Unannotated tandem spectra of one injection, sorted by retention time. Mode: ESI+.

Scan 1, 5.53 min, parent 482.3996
137.0967 (0.06) 165.0911 (1.00) 166.0936 (0.12) 194.1165 (0.04) 206.1170 (0.03) 321.2779 (0.04) 482.3987 (0.75)

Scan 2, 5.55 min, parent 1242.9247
86.0951 (0.07) 144.0685 (0.07) 146.9809 (0.16) 147.9836 (0.03) 164.9967 (0.03) 184.0735 (0.05) 478.3442 (0.04) 498.3083 (0.03) 575.4288 (0.03) 575.5101 (0.07) 597.4846 (0.18) 598.4134 (0.04) 598.4887 (0.06) 721.3687 (0.04) 721.4768 (0.29) 722.4834 (0.12) 723.4886 (0.04) 725.5020 (0.03) 755.5726 (0.03) 758.5530 (0.04) 768.5570 (0.05) 780.4166 (0.04) 780.5491 (1.00) 781.5562 (0.50) 782.4847 (0.03) 782.5596 (0.23) 783.5649 (0.10)

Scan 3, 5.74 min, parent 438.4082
98.9838 (0.03) 107.0875 (0.03) 131.0822 (0.03) 136.1051 (0.04) 136.1213 (0.04) 147.1152 (0.03) 149.1389 (0.03) 150.1337 (0.03) 155.0095 (0.11) 155.9937 (0.03) 157.0988 (0.03) 162.1342 (0.04) 169.0251 (0.03) 184.8932 (0.03) 186.1083 (0.03) 204.9260 (0.03) 215.1475 (0.03) 255.1352 (0.03) 312.1619 (0.05) 408.3508 (0.03) 421.3457 (0.03) 421.3784 (0.03) 424.3596 (0.03) 435.3746 (0.02) 436.3905 (0.10) 436.7762 (0.03) 438.4082 (1.00)

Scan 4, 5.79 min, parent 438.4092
96.0748 (0.04) 102.0680 (0.04) 105.0703 (0.04) 107.0772 (0.03) 109.0874 (0.03) 113.0005 (0.04) 117.0674 (0.04) 121.1028 (0.03) 133.0993 (0.04) 147.0765 (0.03) 148.1192 (0.03) 150.1277 (0.08) 155.0071 (0.05) 162.1295 (0.03) 165.0841 (0.03) 202.1215 (0.03) 311.1002 (0.03) 318.0616 (0.04) 319.1101 (0.03) 323.8661 (0.04) 324.2711 (0.04) 326.1529 (0.05) 341.2111 (0.02) 357.2462 (0.03) 436.3903 (0.07) 438.4077 (1.00)

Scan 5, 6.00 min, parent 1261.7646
126.0533 (0.04) 138.0538 (0.09) 144.0655 (0.03) 168.0671 (0.06) 186.0754 (0.37) 187.0782 (0.04) 204.0862 (0.86) 205.0892 (0.08) 206.0932 (0.03) 366.1391 (1.00) 367.1414 (0.14) 572.5206 (0.04) 573.5257 (0.05)

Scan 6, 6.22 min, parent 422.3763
86.0956 (0.02) 137.1339 (0.02) 144.0794 (0.01) 146.0929 (0.02) 149.0923 (0.01) 184.0792 (0.02) 217.1590 (0.02) 420.2565 (0.01) 420.3308 (0.02) 422.3779 (1.00)

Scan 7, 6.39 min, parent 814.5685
146.9814 (0.25) 184.0731 (1.00) 185.0752 (0.11) 605.5514 (0.03) 627.5233 (0.04) 628.5433 (0.04) 631.4998 (0.05) 632.5042 (0.05) 751.5157 (0.03) 752.5280 (0.05) 753.4756 (0.03) 755.5001 (0.10) 756.5047 (0.06) 757.5146 (0.06) 810.5975 (0.04) 811.5221 (0.03) 811.6072 (0.08) 812.5602 (0.04) 812.6151 (0.03) 814.5695 (0.07)

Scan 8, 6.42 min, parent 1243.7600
126.0584 (0.12) 127.0425 (0.05) 138.0551 (0.09) 144.0672 (0.03) 146.9895 (0.07) 168.0630 (0.09) 186.0768 (0.46) 187.0768 (0.04) 203.8526 (0.05) 204.0867 (0.68) 222.0930 (0.05) 264.2724 (0.05) 366.1381 (1.00) 367.1395 (0.25) 367.2027 (0.06) 368.1456 (0.09) 411.3500 (0.05) 506.4767 (0.03) 518.4887 (0.03) 519.5242 (0.04) 528.1962 (0.08) 536.5040 (0.05) 555.5169 (0.05) 811.6114 (0.04) 1225.7344 (0.08)

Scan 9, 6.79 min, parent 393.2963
62.0391 (0.07) 83.0495 (0.07) 119.0712 (0.07) 145.0957 (0.09) 149.0225 (0.12) 150.0352 (0.07) 168.0779 (0.08) 178.1087 (0.09) 184.0710 (0.07) 193.0864 (0.07) 213.1650 (0.07) 243.1696 (0.08) 271.1297 (0.09) 281.1707 (0.15) 282.1617 (0.07) 393.2961 (1.00)

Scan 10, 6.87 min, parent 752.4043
146.9813 (0.12) 184.0735 (0.13) 185.0760 (0.05) 313.2678 (0.03) 573.4664 (0.03) 693.3519 (0.03) 694.3463 (0.03) 695.4586 (0.03) 697.4843 (0.06) 709.2358 (0.03) 709.3802 (1.00) 710.3804 (0.55) 711.3779 (0.44) 712.2645 (0.03) 712.3832 (0.16) 713.3821 (0.05)

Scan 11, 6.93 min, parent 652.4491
176.1096 (0.05) 178.1234 (0.05) 184.0743 (0.10) 189.1168 (0.04) 218.1534 (1.00) 219.1576 (0.23) 236.2291 (0.03) 258.1813 (0.03) 264.2608 (0.05) 282.2760 (0.05) 298.2168 (0.05) 435.2988 (0.94) 435.3677 (0.03) 436.3024 (0.36) 437.3056 (0.08) 632.6271 (0.04) 649.4672 (0.03)

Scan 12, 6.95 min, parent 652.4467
109.0833 (0.04) 123.0809 (0.04) 124.9994 (0.03) 134.0591 (0.04) 149.1219 (0.04) 176.1026 (0.04) 176.1501 (0.04) 178.1203 (0.05) 184.0735 (0.13) 203.1312 (0.04) 218.1537 (1.00) 219.1172 (0.05) 219.1549 (0.23) 224.2381 (0.04) 225.1126 (0.04) 236.2354 (0.03) 250.1753 (0.03) 250.2536 (0.05) 252.2638 (0.05) 264.2362 (0.05) 264.2658 (0.22) 265.2688 (0.05) 268.2610 (0.05) 279.0897 (0.04) 281.2462 (0.03) 282.2798 (0.10) 283.2529 (0.03) 284.2935 (0.04) 292.3024 (0.04) 375.3059 (0.04) 432.2969 (0.04) 435.3020 (0.77) 436.3052 (0.24) 617.4166 (0.04) 650.4716 (0.04) 650.5247 (0.05)

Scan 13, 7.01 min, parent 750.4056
95.0567 (0.04) 124.9998 (0.11) 184.0729 (1.00) 185.0779 (0.16) 186.0779 (0.06) 693.3458 (0.05) 709.2318 (0.04) 709.2734 (0.04) 709.3794 (0.70) 710.2873 (0.04) 710.3807 (0.29) 711.3784 (0.47) 712.3749 (0.08) 713.3831 (0.04) 746.5575 (0.04) 750.3975 (0.03)

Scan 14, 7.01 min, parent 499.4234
108.0169 (0.05) 115.0872 (0.06) 123.1141 (0.06) 130.0704 (0.06) 137.0756 (0.08) 147.1177 (0.06) 150.0273 (0.05) 151.0346 (0.08) 166.0599 (0.06) 178.0795 (0.07) 184.0781 (0.12) 252.2648 (0.07) 264.2640 (0.07) 270.2877 (0.06) 282.2833 (0.17) 283.2737 (0.06) 295.2490 (0.06) 300.2820 (0.06) 375.2536 (0.04) 386.3726 (0.04) 424.3780 (0.05) 438.3984 (0.06) 439.4060 (0.13) 441.3622 (0.06) 454.4148 (0.05) 455.3079 (0.06) 480.4876 (0.05) 481.4146 (0.44) 482.4158 (0.11) 483.4048 (0.05) 499.4249 (1.00)

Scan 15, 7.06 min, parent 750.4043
86.0969 (0.04) 93.0694 (0.03) 153.8919 (0.03) 184.0737 (0.78) 185.0785 (0.10) 186.0794 (0.05) 339.3021 (0.03) 693.3420 (0.04) 694.3694 (0.03) 695.3651 (0.03) 709.3793 (1.00) 710.2495 (0.04) 710.3854 (0.39) 710.6492 (0.03) 711.2396 (0.03) 711.2926 (0.05) 711.3784 (0.59) 712.3854 (0.15) 713.3683 (0.06)

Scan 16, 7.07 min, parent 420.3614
94.0650 (0.08) 107.0815 (0.07) 119.0838 (0.06) 144.0854 (0.07) 198.1194 (0.06) 222.2181 (0.07) 225.1308 (0.07) 420.3629 (1.00)

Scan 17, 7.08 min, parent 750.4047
86.0955 (0.04) 125.0028 (0.04) 126.0033 (0.03) 133.0902 (0.04) 155.1220 (0.04) 166.0626 (0.03) 183.8928 (0.04) 184.0735 (1.00) 185.0766 (0.12) 186.0582 (0.03) 186.0761 (0.03) 209.1409 (0.03) 218.1314 (0.03) 233.1711 (0.04) 281.2463 (0.03) 313.2784 (0.05) 422.2785 (0.03) 531.9669 (0.03) 609.5104 (0.03) 655.3146 (0.04) 690.9085 (0.03) 694.3448 (0.04) 706.8973 (0.03) 709.2272 (0.04) 709.3792 (0.97) 710.3816 (0.46) 711.3813 (0.54) 712.3270 (0.04) 712.3887 (0.23) 747.6042 (0.03)

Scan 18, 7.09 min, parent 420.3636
145.1005 (0.07) 149.0235 (0.05) 293.2098 (0.08) 420.3597 (1.00)

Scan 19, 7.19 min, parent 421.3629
149.0246 (0.20) 191.1846 (0.15) 238.7769 (0.13) 251.0638 (0.10) 251.0837 (0.13) 252.0841 (0.12) 254.1469 (0.13) 297.1544 (0.15) 319.2738 (0.17) 350.1865 (0.14) 421.3660 (1.00)

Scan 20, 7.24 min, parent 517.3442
111.1141 (0.09) 120.0817 (0.07) 126.0392 (0.07) 144.0997 (0.08) 219.1562 (0.07) 250.2479 (0.08) 251.0475 (0.59) 252.0487 (0.05) 293.0872 (0.09) 307.1111 (0.78) 308.1123 (0.08) 324.0994 (0.07) 325.1111 (0.05) 363.1725 (1.00) 364.1725 (0.31) 419.2305 (0.12) 420.2432 (0.12) 423.4751 (0.08) 487.4728 (0.07) 502.4492 (0.05) 514.4166 (0.05) 514.5034 (0.08)

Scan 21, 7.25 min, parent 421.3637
149.0210 (0.13) 172.1088 (0.16) 191.1352 (0.16) 201.1321 (0.11) 252.0849 (0.12) 293.2099 (0.17) 321.1521 (0.24) 355.0781 (0.16) 385.2003 (0.16) 395.3254 (0.13) 419.3332 (0.11) 421.3642 (1.00)

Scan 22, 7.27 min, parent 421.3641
149.0296 (0.21) 157.1050 (0.22) 171.1252 (0.20) 172.0356 (0.18) 177.1241 (0.18) 179.1470 (0.15) 182.1014 (0.20) 211.1038 (0.20) 248.2514 (0.18) 291.1068 (0.18) 297.1443 (0.18) 309.1662 (0.17) 321.1662 (0.20) 383.3264 (0.20) 405.3093 (0.14) 411.7342 (0.17) 421.3628 (1.00)

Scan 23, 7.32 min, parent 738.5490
86.0950 (0.06) 95.0878 (0.06) 99.0742 (0.06) 104.1082 (0.07) 117.0697 (0.07) 125.0017 (0.08) 146.9899 (0.07) 161.0887 (0.06) 165.0863 (0.08) 184.0730 (1.00) 185.0777 (0.18) 186.0704 (0.06) 187.0605 (0.07) 291.2252 (0.06) 292.3075 (0.08) 307.2516 (0.07) 317.2101 (0.06) 323.2518 (0.06) 327.2906 (0.06) 380.3302 (0.06) 390.2152 (0.07) 409.3940 (0.07) 410.2445 (0.06) 484.3115 (0.05) 563.3806 (0.08) 569.4829 (0.06) 583.8767 (0.06) 616.5462 (0.06) 662.5324 (0.06) 735.5007 (0.08) 735.5682 (0.16) 736.5029 (0.04) 736.5633 (0.11) 738.5485 (0.80)

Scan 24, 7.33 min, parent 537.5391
109.1042 (0.09) 150.0987 (0.08) 157.0950 (0.08) 184.1332 (0.08) 224.2322 (0.05) 229.1548 (0.06) 236.2319 (0.14) 237.2345 (0.10) 252.2300 (0.07) 252.2679 (0.06) 257.2633 (0.07) 264.2749 (0.07) 280.2620 (0.08) 281.2928 (0.34) 282.1957 (0.05) 282.2794 (1.00) 283.2846 (0.35) 284.2794 (0.06) 299.3051 (0.31) 310.3017 (0.07) 452.2685 (0.07) 498.3307 (0.07) 520.4805 (0.07) 535.4141 (0.06)

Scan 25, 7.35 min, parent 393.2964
134.0959 (1.00) 135.0961 (0.57) 149.0176 (0.49) 322.2547 (0.64) 355.2503 (0.36) 393.3002 (0.72)

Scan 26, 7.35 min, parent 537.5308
150.0498 (0.07) 187.1462 (0.06) 199.1742 (0.08) 218.1224 (0.08) 224.2111 (0.09) 227.1698 (0.07) 236.2375 (0.24) 237.2361 (0.05) 254.2473 (0.12) 254.2821 (0.06) 262.2406 (0.08) 264.2664 (0.09) 266.2477 (0.07) 280.2652 (0.06) 281.2094 (0.08) 281.2969 (0.24) 282.2238 (0.06) 282.2779 (1.00) 283.2809 (0.44) 299.3073 (0.26) 300.3048 (0.16) 303.0152 (0.07) 349.1699 (0.08) 365.3120 (0.07) 482.4117 (0.08) 518.4584 (0.05) 534.4911 (0.06)

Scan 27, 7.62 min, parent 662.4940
117.0920 (0.12) 137.1129 (0.07) 149.1365 (0.07) 157.1252 (0.12) 158.1275 (0.07) 173.1291 (0.06) 175.1298 (0.19) 177.1639 (0.07) 203.1482 (0.07) 213.1194 (0.07) 234.1805 (0.11) 236.2390 (0.06) 264.2679 (0.11) 291.2157 (0.06) 297.1888 (0.07) 322.7097 (0.07) 331.2099 (0.09) 344.2570 (0.09) 362.2509 (0.11) 387.2351 (0.08) 389.2468 (0.08) 390.2480 (0.08) 398.2692 (0.07) 409.2711 (0.11) 421.2724 (0.08) 438.2782 (0.11) 447.2943 (0.31) 505.2975 (0.09) 505.3361 (0.15) 563.3686 (0.11) 583.3859 (0.09) 594.5035 (1.00) 595.5057 (0.46) 596.5078 (0.16) 600.5708 (0.10) 621.4191 (0.12)

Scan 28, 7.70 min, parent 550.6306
109.1006 (0.10) 149.0639 (0.09) 157.0903 (0.10) 165.0895 (0.06) 175.1502 (0.16) 188.1053 (0.18) 193.1260 (0.10) 201.1356 (0.11) 210.1453 (0.06) 211.1475 (0.21) 227.1904 (0.09) 238.2463 (0.10) 250.2524 (0.20) 251.2556 (0.06) 264.2668 (0.16) 266.2438 (0.10) 268.2696 (0.13) 268.3036 (0.16) 280.2601 (0.20) 282.2808 (0.20) 284.2974 (0.09) 296.2882 (0.08) 298.3509 (0.12) 312.2048 (0.08) 351.3024 (0.10) 379.2946 (0.08) 534.4230 (0.06) 548.5547 (0.05) 550.6277 (1.00)

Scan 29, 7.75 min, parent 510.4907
81.0690 (0.07) 96.0788 (0.07) 108.0833 (0.06) 109.0911 (0.05) 135.1151 (0.07) 156.0984 (0.07) 194.1869 (0.06) 211.2024 (0.07) 224.2321 (0.24) 225.2397 (0.06) 228.1257 (0.08) 236.2352 (0.85) 237.2367 (0.13) 250.2530 (0.05) 252.2672 (0.18) 253.2738 (0.06) 254.2486 (0.15) 256.2635 (0.07) 264.2074 (0.05) 264.2679 (1.00) 265.2711 (0.22) 266.2842 (0.06) 268.2645 (0.05) 282.2747 (0.16) 301.2989 (0.07) 462.4626 (0.06) 474.4718 (0.06) 492.4756 (0.05) 493.4666 (0.08)

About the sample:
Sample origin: Mus musculus
Instrument: impact
Genotype: ApoE knockout
Material: feces
Dataset: ApoE-Knockout Mice Hypoxia Antibiotics
